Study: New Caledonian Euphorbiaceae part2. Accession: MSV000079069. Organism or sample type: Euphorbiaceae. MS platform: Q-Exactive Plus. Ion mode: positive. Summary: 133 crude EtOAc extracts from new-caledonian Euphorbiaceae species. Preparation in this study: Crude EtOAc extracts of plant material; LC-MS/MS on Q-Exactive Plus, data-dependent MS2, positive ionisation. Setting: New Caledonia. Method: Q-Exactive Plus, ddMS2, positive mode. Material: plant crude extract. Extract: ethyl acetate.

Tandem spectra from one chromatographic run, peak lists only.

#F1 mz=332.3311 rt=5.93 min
high (over 20%): 91.0546; 332.3308; 240.2684; 58.0658 | mid (5 to 20%): 241.2720 | low (up to 5%): 92.0579

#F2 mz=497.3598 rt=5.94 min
high (over 20%): 497.3617 | low (up to 5%): 121.1017; 236.1498; 81.0703; 95.0861; 109.1017; 119.0866; 147.1171; 133.1018; 187.1488

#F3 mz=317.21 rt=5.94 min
high (over 20%): 317.2082 | mid (5 to 20%): 106.0863 | low (up to 5%): 107.0866; 57.0705; 147.1165; 93.9418; 88.0764; 66.0441; 96.0847; 69.0703

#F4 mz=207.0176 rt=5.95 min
high (over 20%): 115.9642; 133.9746 | mid (5 to 20%): 141.0566; 150.0618

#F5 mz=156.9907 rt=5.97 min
high (over 20%): 115.9643; 74.9381; 125.0026; 106.9922 | mid (5 to 20%): 133.9747; 92.9485; 97.0080

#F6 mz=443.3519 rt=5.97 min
high (over 20%): 443.3517; 95.0859; 303.2316 | mid (5 to 20%): 121.1014; 113.0963; 109.1014; 149.1324; 107.0858; 149.0962; 147.1169

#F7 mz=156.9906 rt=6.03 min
high (over 20%): 115.9642; 74.9381; 125.0026 | mid (5 to 20%): 106.9922; 133.9746; 92.9485; 97.0079

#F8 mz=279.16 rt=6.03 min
high (over 20%): 149.0233; 57.0706 | mid (5 to 20%): 81.0704; 95.0859; 67.0548; 150.0266; 93.0702; 109.1013 | low (up to 5%): 69.0704; 107.0857

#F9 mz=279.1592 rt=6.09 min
high (over 20%): 149.0232; 95.0858; 81.0704 | mid (5 to 20%): 67.0548; 57.0705; 109.1014; 71.0861; 69.0705; 93.0702; 123.1170

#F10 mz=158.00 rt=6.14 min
high (over 20%): 115.9642; 117.9596; 125.0026; 106.9922; 74.9380; 76.9335; 97.0079 | mid (5 to 20%): 133.9746; 135.9700; 78.9975

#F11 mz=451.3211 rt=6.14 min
high (over 20%): 119.0858; 187.1481; 201.1635; 95.0860; 109.1014; 159.1167; 107.0858; 145.1010; 121.1014; 199.1482

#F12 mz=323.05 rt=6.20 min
high (over 20%): 323.0497 | mid (5 to 20%): 308.0260 | low (up to 5%): 307.0317; 280.0301

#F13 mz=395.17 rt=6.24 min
high (over 20%): 98.0967; 311.1169 | mid (5 to 20%): 182.1538 | low (up to 5%): 312.1192

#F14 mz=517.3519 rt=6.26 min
high (over 20%): 95.0858; 113.0963; 517.3480; 141.0909; 135.1167; 81.0704 | mid (5 to 20%): 191.1791; 137.0596; 121.1012; 161.1324

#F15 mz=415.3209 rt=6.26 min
high (over 20%): 109.1013; 297.2788; 95.0859; 107.0858; 121.1013; 99.0445; 133.1012; 147.1171; 119.0856; 161.1325

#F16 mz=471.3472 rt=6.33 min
high (over 20%): 327.2316; 109.1014; 95.0858; 259.1691; 69.0704; 271.1695; 121.1012; 439.3200; 113.0962; 121.0649

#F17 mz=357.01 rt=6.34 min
high (over 20%): 357.0103 | mid (5 to 20%): 341.9868 | low (up to 5%): 313.9915; 340.9934; 320.0430; 322.0418; 342.9918; 115.9641; 268.9949; 312.9964

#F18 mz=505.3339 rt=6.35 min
high (over 20%): 95.0859; 505.3293; 121.1014; 109.1015; 135.1169; 107.0859; 149.1325; 191.1793; 123.1169; 81.0704

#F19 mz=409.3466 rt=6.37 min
high (over 20%): 203.1795; 177.1638; 95.0859; 205.1587; 121.1014; 149.1325; 107.0858; 175.1481; 109.1015; 163.1482

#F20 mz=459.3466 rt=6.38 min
high (over 20%): 217.1586; 109.1014; 97.1015; 95.0859; 107.0858; 121.1013; 133.1012; 119.0856; 145.1011; 201.1642

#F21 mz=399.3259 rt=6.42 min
high (over 20%): 95.0859; 135.1168; 191.1793; 121.1013; 109.1014; 81.0704; 149.1324; 107.0858; 147.1167; 177.1272

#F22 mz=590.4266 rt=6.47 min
high (over 20%): 89.0601; 71.0861; 133.0860; 247.2052; 121.0649; 85.1017 | mid (5 to 20%): 57.0706; 87.0446; 105.0340; 165.0910

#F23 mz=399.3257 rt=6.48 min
high (over 20%): 95.0859; 135.1168; 121.1012; 109.1014; 107.0858; 149.1324; 147.1166; 191.1792; 81.0703; 133.1012

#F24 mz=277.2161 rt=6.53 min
high (over 20%): 121.1013; 135.1169; 93.0703; 67.0549; 81.0704; 107.0858; 95.0859; 79.0547; 277.2160; 149.1325

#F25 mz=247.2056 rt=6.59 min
high (over 20%): 229.1952; 121.1014; 119.0858; 214.1717; 173.1326; 159.1170; 109.1016; 95.0861; 107.0859 | mid (5 to 20%): 186.1406

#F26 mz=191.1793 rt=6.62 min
high (over 20%): 191.1793; 121.1013; 95.0859; 135.1168; 107.0858; 109.1014; 69.0705; 93.0702 | mid (5 to 20%): 149.1324; 83.0860

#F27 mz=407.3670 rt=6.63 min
high (over 20%): 95.0860; 109.1014; 121.1014; 203.1795; 81.0704; 107.0858; 123.1170; 159.1168; 147.1167; 407.3685

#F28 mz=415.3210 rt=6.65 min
high (over 20%): 261.1852; 95.0860; 119.0857; 109.1015; 107.0858; 121.1013; 147.1169; 81.0704; 133.1012; 161.1323

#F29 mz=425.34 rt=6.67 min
high (over 20%): 203.1431; 95.0860; 109.1015; 121.1014; 135.1169; 191.1795; 107.0858; 147.1169; 123.1171; 149.1326

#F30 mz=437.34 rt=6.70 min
high (over 20%): 285.1846; 95.0859; 69.0705; 109.1014; 107.0858; 201.1638; 121.1012; 81.0704; 189.1635; 133.1012

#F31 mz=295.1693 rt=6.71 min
high (over 20%): 295.1699; 225.1271; 69.0705; 197.1322; 253.1220; 95.0858; 249.1639; 262.1346; 267.1730; 69.0341

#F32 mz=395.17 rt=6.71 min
high (over 20%): 98.0968; 311.1170 | mid (5 to 20%): 182.1539; 63.9860 | low (up to 5%): 312.1196

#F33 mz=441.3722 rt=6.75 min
high (over 20%): 235.1691; 189.1638; 95.0859; 109.1014; 133.1011; 147.1167; 121.1013; 81.0704; 107.0858; 119.0857

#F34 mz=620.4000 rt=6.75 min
high (over 20%): 147.0440; 165.0546 | mid (5 to 20%): 148.0473; 203.1794; 205.1587; 177.1637 | low (up to 5%): 119.0493; 166.0579

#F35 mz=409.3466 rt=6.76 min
high (over 20%): 177.1637; 203.1794; 95.0859; 205.1586; 149.1324; 121.1013; 107.0858; 175.1481; 109.1014; 163.1481

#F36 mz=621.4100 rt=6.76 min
high (over 20%): 147.0440; 148.0473; 165.0546 | mid (5 to 20%): 166.0579; 203.1795; 205.1586; 204.1828; 119.0494 | low (up to 5%): 177.1639; 206.1619

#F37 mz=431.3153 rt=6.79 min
high (over 20%): 251.1640; 187.1480; 145.1012; 147.1168; 121.1014; 311.2943 | mid (5 to 20%): 205.1586; 111.0443; 161.1323; 133.1012

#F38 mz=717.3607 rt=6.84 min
high (over 20%): 595.3239; 717.3599 | mid (5 to 20%): 596.3270; 444.3842; 577.3123; 64.0102; 387.1779; 60.0451; 107.0494 | low (up to 5%): 445.3853

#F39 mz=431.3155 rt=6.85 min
high (over 20%): 251.1638; 187.1480; 145.1011; 147.1167; 121.1012 | mid (5 to 20%): 111.0442; 205.1586; 133.1011; 311.2941; 107.0857

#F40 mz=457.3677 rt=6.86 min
high (over 20%): 251.1639; 187.1481; 145.1012; 121.1014; 109.1014; 205.1590; 107.0858; 95.0859 | mid (5 to 20%): 147.1167; 133.1013

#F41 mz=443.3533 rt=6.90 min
high (over 20%): 95.0859; 109.1014; 121.1012; 107.0857; 81.0704; 123.1170; 135.1169; 133.1012; 147.1167; 149.1324

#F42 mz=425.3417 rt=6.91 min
high (over 20%): 95.0859; 121.1014; 173.1325; 107.0858; 81.0704; 109.1014; 147.1168; 159.1168; 123.1170; 135.1169

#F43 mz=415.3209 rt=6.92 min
high (over 20%): 135.1168; 177.1274; 95.0859; 133.1012; 121.1014; 109.1015; 195.1379; 147.1168; 107.0858; 159.1169

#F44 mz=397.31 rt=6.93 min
high (over 20%): 201.1638; 159.1168; 95.0859; 109.1014; 133.1012; 135.1169; 147.1168; 121.1013; 173.1326; 187.1481

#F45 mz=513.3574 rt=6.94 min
high (over 20%): 175.1480; 189.1636; 191.1793; 135.1170; 195.1379; 95.0859; 119.0857; 121.1013; 107.0858 | mid (5 to 20%): 203.1432

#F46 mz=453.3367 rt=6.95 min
high (over 20%): 189.1637; 175.1481; 119.0857; 135.1169; 191.1793; 95.0859; 121.1014; 107.0858; 109.1014; 161.1324

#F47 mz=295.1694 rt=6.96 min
high (over 20%): 295.1692; 225.1273; 267.1744; 197.1324; 222.1037; 277.1587; 235.1118; 69.0705; 253.1222; 207.1168

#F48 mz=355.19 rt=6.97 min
high (over 20%): 225.1272; 313.1798; 253.1222; 295.1688; 187.1116; 69.0341; 197.1324; 267.1739; 308.8993 | mid (5 to 20%): 211.1118

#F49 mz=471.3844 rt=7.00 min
high (over 20%): 251.1642; 187.1483; 145.1014; 121.1015; 95.0860; 109.1016; 107.0860; 135.1170; 205.1590; 147.1171

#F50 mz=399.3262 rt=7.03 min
high (over 20%): 135.1168; 95.0859; 109.1014; 149.1325; 121.1014; 147.1168; 107.0858; 81.0704; 203.1795; 177.1273

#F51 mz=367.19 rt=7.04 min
high (over 20%): 189.0057; 174.9901; 173.0109; 116.9722; 177.0057; 158.9952; 145.0159; 131.0003; 116.9848; 181.0522

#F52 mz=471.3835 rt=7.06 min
high (over 20%): 251.1641; 187.1481; 145.1012; 121.1014; 95.0859; 205.1588; 109.1015 | mid (5 to 20%): 107.0859; 133.1013; 135.1168

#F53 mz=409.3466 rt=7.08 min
high (over 20%): 177.1637; 203.1794; 95.0859; 205.1586; 149.1325; 121.1013; 107.0858; 109.1014; 163.1480; 175.1481

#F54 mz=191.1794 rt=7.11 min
high (over 20%): 191.1794; 121.1013; 95.0859; 135.1168; 109.1014; 107.0858; 69.0705 | mid (5 to 20%): 93.0703; 149.1325; 83.0860

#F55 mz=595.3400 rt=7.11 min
high (over 20%): 453.2666; 451.2509; 449.2355; 484.2481; 493.2849; 436.2266; 470.2700; 471.2752; 452.2553 | mid (5 to 20%): 454.2691

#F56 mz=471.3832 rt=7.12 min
high (over 20%): 251.1639; 145.1012; 187.1481; 95.0859; 121.1014; 109.1014; 107.0857; 69.0705; 235.1693; 147.1168

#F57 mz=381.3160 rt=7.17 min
high (over 20%): 95.0861; 121.1015; 109.1016; 107.0860; 133.1015; 161.1328; 135.1170; 147.1170; 81.0705; 203.1798

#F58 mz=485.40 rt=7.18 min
high (over 20%): 203.1430; 95.0859; 109.1015; 123.1170; 229.1950; 135.1169; 69.0705; 217.1585; 121.1014; 191.1794

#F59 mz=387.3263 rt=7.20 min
high (over 20%): 95.0860; 121.1014; 107.0858; 109.1016; 147.1169; 81.0704; 123.1170; 135.1170; 111.0807; 149.1327

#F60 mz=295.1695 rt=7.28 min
high (over 20%): 295.1695; 225.1276; 267.1746; 197.1327; 235.1120; 249.1638; 221.0959; 69.0706; 277.1590; 222.1037

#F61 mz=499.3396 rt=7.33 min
high (over 20%): 467.3133; 468.3173 | mid (5 to 20%): 271.1301; 257.1140; 355.2242; 243.0993; 412.2954; 285.1463 | low (up to 5%): 200.0805

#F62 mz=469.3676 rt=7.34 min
high (over 20%): 249.1487; 161.0962; 203.1434; 175.1484; 95.0860; 121.1015; 109.1015 | mid (5 to 20%): 137.0964; 133.1015; 107.0859

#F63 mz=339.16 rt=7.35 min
high (over 20%): 191.0009; 176.9853; 187.0062; 172.9904; 171.0112; 201.0218; 205.0163; 159.0112; 189.0054; 169.0317

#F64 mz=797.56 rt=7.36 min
high (over 20%): 189.0061; 225.0425; 337.1682; 185.0112; 239.0582; 174.9904; 203.0218; 199.0269; 170.9955; 335.1537

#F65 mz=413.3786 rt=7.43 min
high (over 20%): 159.1170; 95.0861; 81.0705; 109.1016; 69.0706; 133.1015; 173.1328; 121.1015; 147.1171; 105.0703

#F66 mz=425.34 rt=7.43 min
high (over 20%): 95.0861; 109.1017; 121.1015; 135.1171; 107.0860; 81.0705; 123.1172; 149.1327; 147.1169; 161.1327

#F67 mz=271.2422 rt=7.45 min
high (over 20%): 105.0703; 137.1326; 95.0860; 271.2419; 81.0704; 119.0858; 69.0705; 125.1328; 109.1016; 135.1169

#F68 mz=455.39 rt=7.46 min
high (over 20%): 121.1014; 123.1170; 95.0859; 69.0705; 109.1015; 147.1168; 107.0858; 149.1325; 81.0704; 135.1169

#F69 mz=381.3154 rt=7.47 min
high (over 20%): 95.0860; 107.0859; 363.3046; 109.1015; 159.1169; 121.1015; 135.1170; 81.0704; 161.1326; 297.2578

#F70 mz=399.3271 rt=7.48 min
high (over 20%): 109.0651; 97.0653; 121.1014; 109.1016; 95.0860; 135.1169; 161.1326; 107.0859; 81.0704; 241.1953

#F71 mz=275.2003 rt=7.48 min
high (over 20%): 229.1948 | mid (5 to 20%): 187.1479; 230.1982; 159.1167; 173.1323; 121.1012; 275.2003 | low (up to 5%): 119.0856

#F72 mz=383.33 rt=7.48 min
high (over 20%): 161.1322; 95.0858; 119.0856; 121.1012; 81.0703; 109.1014; 135.1167; 107.0857; 149.1324; 147.1168

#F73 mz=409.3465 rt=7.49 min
high (over 20%): 203.1794; 95.0859; 109.1015; 135.0805; 163.1481; 107.0858; 121.1014; 149.1325; 187.1481; 175.1481

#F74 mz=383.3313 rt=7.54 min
high (over 20%): 95.0859; 161.1325; 119.0857; 191.1794; 121.1014; 109.1015; 81.0704; 107.0858; 133.1012; 135.1168

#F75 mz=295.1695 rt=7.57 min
high (over 20%): 295.1692; 225.1275; 197.1325; 277.1588; 207.1169; 267.1743; 253.1223; 69.0706; 235.1116; 262.1353

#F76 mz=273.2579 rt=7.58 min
high (over 20%): 95.0860; 109.1015; 81.0704; 149.1325; 163.1481; 123.1170; 121.1014; 107.0859; 273.2579; 135.1169

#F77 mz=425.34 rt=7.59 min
high (over 20%): 109.1014; 95.0859; 121.1013; 107.0858; 135.1169; 161.1326; 81.0704; 119.0857; 147.1168; 123.1170

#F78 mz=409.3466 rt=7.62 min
high (over 20%): 95.0860; 109.1015; 121.1014; 135.1169; 107.0859; 191.1794; 81.0704; 161.1325; 147.1168; 119.0858

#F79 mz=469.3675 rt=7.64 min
high (over 20%): 95.0859; 69.0705; 109.1014; 121.1013; 83.0860; 135.1168; 81.0704; 107.0858; 123.1169; 97.1015

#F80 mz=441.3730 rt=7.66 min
high (over 20%): 95.0861; 109.1016; 121.1015; 107.0860; 81.0704; 191.1796; 135.1171; 119.0859; 147.1170; 105.0703

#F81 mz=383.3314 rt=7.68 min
high (over 20%): 95.0860; 161.1326; 121.1015; 119.0858; 109.1016; 149.1327; 81.0705; 107.0859; 147.1170; 135.1170

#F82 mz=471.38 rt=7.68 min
high (over 20%): 95.0860; 109.1016; 175.1484; 121.1015; 107.0860; 190.1715; 161.1327; 81.0704; 147.1170; 119.0859

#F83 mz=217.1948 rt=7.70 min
high (over 20%): 217.1950; 109.1014; 161.1324; 95.0859; 147.1167; 121.1013; 107.0858; 119.0856; 133.1012; 105.0702

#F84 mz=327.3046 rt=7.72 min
high (over 20%): 123.1169; 81.0704; 95.0859; 109.1015; 135.1168; 121.1014; 149.1324; 203.1795; 107.0858; 147.1168

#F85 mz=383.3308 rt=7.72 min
high (over 20%): 95.0858; 135.1168; 161.1324; 149.1324; 81.0703; 109.1013; 121.1013; 147.1167; 119.0857; 107.0857

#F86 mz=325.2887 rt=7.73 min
high (over 20%): 325.2887; 121.1013; 95.0859; 123.1169; 109.1014; 135.1168; 147.1167; 81.0703; 215.1793; 203.1794

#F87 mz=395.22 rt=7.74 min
high (over 20%): 98.0970; 174.9903; 173.0111; 189.0059; 158.9953; 311.1178; 116.9724; 185.0109; 170.9954; 177.0058

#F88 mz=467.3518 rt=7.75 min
high (over 20%): 203.1431; 217.1587 | mid (5 to 20%): 191.1794; 95.0859; 204.1465; 135.1168; 121.1013; 107.0859; 218.1618; 189.1636

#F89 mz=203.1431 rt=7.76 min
high (over 20%): 203.1432; 147.0806 | mid (5 to 20%): 161.0963 | low (up to 5%): 119.0857; 147.1171; 133.1013; 109.1015; 95.0860; 135.0806; 148.0839

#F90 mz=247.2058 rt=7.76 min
high (over 20%): 229.1951; 247.2058; 173.1327; 159.1169; 121.1014; 109.1015; 107.0859; 119.0858 | mid (5 to 20%): 135.1169; 214.1718

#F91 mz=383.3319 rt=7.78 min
high (over 20%): 95.0859; 161.1324; 121.1013; 109.1015; 81.0704; 149.1325; 119.0857; 135.1169; 147.1168; 107.0859

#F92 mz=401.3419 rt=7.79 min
high (over 20%): 191.1796; 95.0860; 121.1015; 161.1327; 135.1170; 109.1016; 81.0704; 149.1326; 107.0860; 119.0859

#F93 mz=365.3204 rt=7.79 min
high (over 20%): 365.3204; 95.0860; 109.1015; 81.0704; 161.1325; 159.1167; 107.0858; 121.1014; 149.1325; 187.1481

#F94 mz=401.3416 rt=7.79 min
high (over 20%): 191.1794; 95.0859; 121.1014; 135.1169; 161.1324; 109.1014; 107.0858; 81.0704; 149.1325; 192.1830

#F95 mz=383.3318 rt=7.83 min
high (over 20%): 95.0860; 121.1014; 161.1326; 81.0705; 149.1326; 191.1796; 119.0859; 109.1015; 107.0860; 135.1169

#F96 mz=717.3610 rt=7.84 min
high (over 20%): 595.3240; 559.3026; 596.3268 | mid (5 to 20%): 577.3124; 369.1678; 315.1566; 387.1772; 107.0495; 717.3626; 351.1565

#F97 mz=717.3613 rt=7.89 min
high (over 20%): 595.3250; 596.3282; 559.3035 | mid (5 to 20%): 577.3150; 560.3069; 315.1569; 369.1675; 578.3184; 107.0496; 387.1780

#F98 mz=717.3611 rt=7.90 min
high (over 20%): 595.3253; 559.3037; 596.3286 | mid (5 to 20%): 577.3140; 369.1677; 315.1574; 387.1787; 107.0497; 717.3635; 560.3047

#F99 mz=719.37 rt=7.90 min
high (over 20%): 596.3287; 597.3315; 560.3071; 578.3176; 595.3254 | mid (5 to 20%): 561.3098; 315.1571; 579.3210; 369.1679; 370.1703

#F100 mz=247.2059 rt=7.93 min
high (over 20%): 229.1953; 214.1718; 119.0859; 186.1405; 121.1015; 173.1327 | mid (5 to 20%): 187.1481; 107.0860; 159.1171; 133.1013

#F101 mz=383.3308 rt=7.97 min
high (over 20%): 95.0859; 161.1324; 109.1014; 121.1013; 81.0704; 135.1168; 119.0857; 107.0858; 123.1169; 149.1324

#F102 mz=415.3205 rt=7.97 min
high (over 20%): 415.3206; 275.2005; 175.1482 | mid (5 to 20%): 85.0653; 161.1325; 119.0858; 121.1014; 261.1847; 95.0859; 133.1012

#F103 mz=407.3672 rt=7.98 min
high (over 20%): 109.1014; 95.0859; 81.0704; 69.0705; 121.1013; 107.0858; 123.1170; 147.1168; 161.1325; 135.1168

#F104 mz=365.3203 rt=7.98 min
high (over 20%): 365.3202; 95.0859; 161.1324; 159.1169; 81.0704; 109.1014; 149.1325; 123.1170; 107.0859; 147.1168

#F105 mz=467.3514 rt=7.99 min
high (over 20%): 203.1430 | mid (5 to 20%): 147.0804; 204.1463; 217.1588; 135.1169; 467.3523

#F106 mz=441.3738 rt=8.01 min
high (over 20%): 95.0860; 109.1015; 81.0704; 121.1012; 441.3721; 107.0859; 135.1168; 119.0856; 123.1170; 59.0498

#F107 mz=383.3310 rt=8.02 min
high (over 20%): 95.0859; 109.1015; 121.1015; 161.1326; 81.0705; 149.1326; 135.1170; 123.1171; 119.0858; 107.0858

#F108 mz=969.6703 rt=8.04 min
high (over 20%): 969.6703

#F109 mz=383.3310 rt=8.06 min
high (over 20%): 95.0858; 161.1322; 121.1012; 109.1014; 119.0856; 135.1167; 81.0703; 107.0857; 147.1166; 149.1324

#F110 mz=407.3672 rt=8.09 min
high (over 20%): 95.0859; 109.1015; 81.0704; 123.1170; 121.1013; 107.0858; 135.1169; 69.0705; 147.1168; 159.1168

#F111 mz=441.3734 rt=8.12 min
high (over 20%): 235.1691; 189.1638; 95.0859; 147.1168; 109.1015 | mid (5 to 20%): 133.1012; 119.0857; 121.1013; 107.0858; 81.0704

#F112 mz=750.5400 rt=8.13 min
high (over 20%): 749.5381; 750.5417

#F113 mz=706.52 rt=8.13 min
high (over 20%): 705.5121; 706.5154

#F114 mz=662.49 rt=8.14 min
high (over 20%): 661.4864; 662.4899

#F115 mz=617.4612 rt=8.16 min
high (over 20%): 617.4611 | low (up to 5%): 63.8872

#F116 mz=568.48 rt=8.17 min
high (over 20%): 89.0604; 57.0708; 71.0863; 133.0864 | mid (5 to 20%): 85.1019; 73.0655 | low (up to 5%): 83.0862; 97.1019

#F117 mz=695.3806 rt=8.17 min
high (over 20%): 107.0497; 55.0551 | mid (5 to 20%): 311.2951; 108.0530; 69.0707; 97.1019; 191.1434

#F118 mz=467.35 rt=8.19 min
high (over 20%): 467.3518; 189.1275; 217.1588; 189.1637; 203.1432; 95.0859; 119.0858; 109.1015; 135.1169 | mid (5 to 20%): 161.1323
